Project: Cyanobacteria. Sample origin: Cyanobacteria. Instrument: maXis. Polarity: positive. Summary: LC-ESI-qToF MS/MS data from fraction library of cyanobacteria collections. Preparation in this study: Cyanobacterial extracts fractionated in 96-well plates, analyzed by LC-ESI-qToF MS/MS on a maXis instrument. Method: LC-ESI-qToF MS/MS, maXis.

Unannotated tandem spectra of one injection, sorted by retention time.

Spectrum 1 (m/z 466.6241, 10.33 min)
m/z|Intensity
464.318|0.94
463.775|1.00
449.833|0.59
424.242|0.56
400.904|0.65
270.318|0.67
265.958|0.58
243.281|0.51
242.273|0.49
230.274|0.58
226.946|0.90
223.131|0.49
184.893|0.54
127.077|0.53

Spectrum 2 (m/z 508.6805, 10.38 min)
m/z|Intensity
506.348|0.94
505.796|0.64
505.358|0.71
500.800|0.52
492.551|0.92
443.353|0.49
442.884|0.49
438.242|0.51
419.061|0.52
371.160|0.60
306.894|0.92
294.947|0.52
257.313|0.55
226.949|1.00

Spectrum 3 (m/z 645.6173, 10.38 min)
m/z|Intensity
642.423|0.41
595.422|0.48
577.370|0.46
520.378|0.43
444.876|0.58
442.872|0.42
395.014|0.43
376.890|0.67
371.159|0.43
362.931|0.44
240.907|0.50
226.951|1.00
179.044|0.64
158.963|0.83

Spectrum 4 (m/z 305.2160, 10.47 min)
m/z|Intensity
305.216|0.74
303.150|1.00
303.103|0.47
296.219|0.69
290.907|0.43
242.868|0.51
221.161|0.38
209.078|0.51
201.071|0.58

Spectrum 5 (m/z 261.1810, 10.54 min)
m/z|Intensity
259.277|0.92
259.026|0.80
245.951|1.00
215.142|0.90
190.974|0.70
180.950|0.78
178.980|0.80
171.973|0.90
164.098|0.82

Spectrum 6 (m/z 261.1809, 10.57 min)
m/z|Intensity
259.296|0.85
259.114|0.88
259.078|0.63
217.883|0.62
162.900|0.63
154.111|0.72
145.850|1.00

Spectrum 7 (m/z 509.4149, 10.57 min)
m/z|Intensity
507.806|0.33
507.325|1.00
443.894|0.13
426.183|0.14
419.411|0.14
307.156|0.18
306.893|0.16
294.940|0.16
270.312|0.20
268.303|0.22
233.122|0.16
226.953|0.33
187.152|0.14
184.980|0.15

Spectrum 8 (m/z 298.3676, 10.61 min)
m/z|Intensity
273.087|0.63
252.873|0.55
233.906|0.58
186.893|0.47
184.891|1.00
182.894|0.40
179.838|0.51
158.965|0.44

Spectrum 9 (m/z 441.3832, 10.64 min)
m/z|Intensity
439.283|0.67
439.143|1.00
372.829|0.72
372.170|0.74
371.161|0.90
353.246|0.60
315.193|0.57
293.200|0.58
276.151|0.74
266.144|0.86
240.900|0.57
227.952|0.61
149.096|0.57
109.098|0.74

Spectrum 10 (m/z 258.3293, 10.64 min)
m/z|Intensity
256.298|0.67
256.264|0.73
253.905|0.73
240.150|1.00
234.068|0.69
179.991|0.81
176.000|0.67
117.962|0.81

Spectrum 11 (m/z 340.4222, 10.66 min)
m/z|Intensity
297.722|0.59
287.276|0.58
273.258|1.00
270.979|0.70
203.180|0.69
177.161|0.57
175.148|0.59
165.163|0.63
133.099|0.61
132.093|0.54
131.084|0.65
123.080|0.57
109.100|1.00
88.074|0.54

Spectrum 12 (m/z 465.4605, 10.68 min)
m/z|Intensity
465.457|0.43
463.301|0.68
463.270|1.00
463.193|0.29
447.414|0.30
419.325|0.27
352.793|0.31
332.820|0.29
200.188|0.31
186.893|0.26
171.056|0.30
158.961|0.39
127.147|0.31
122.095|0.28
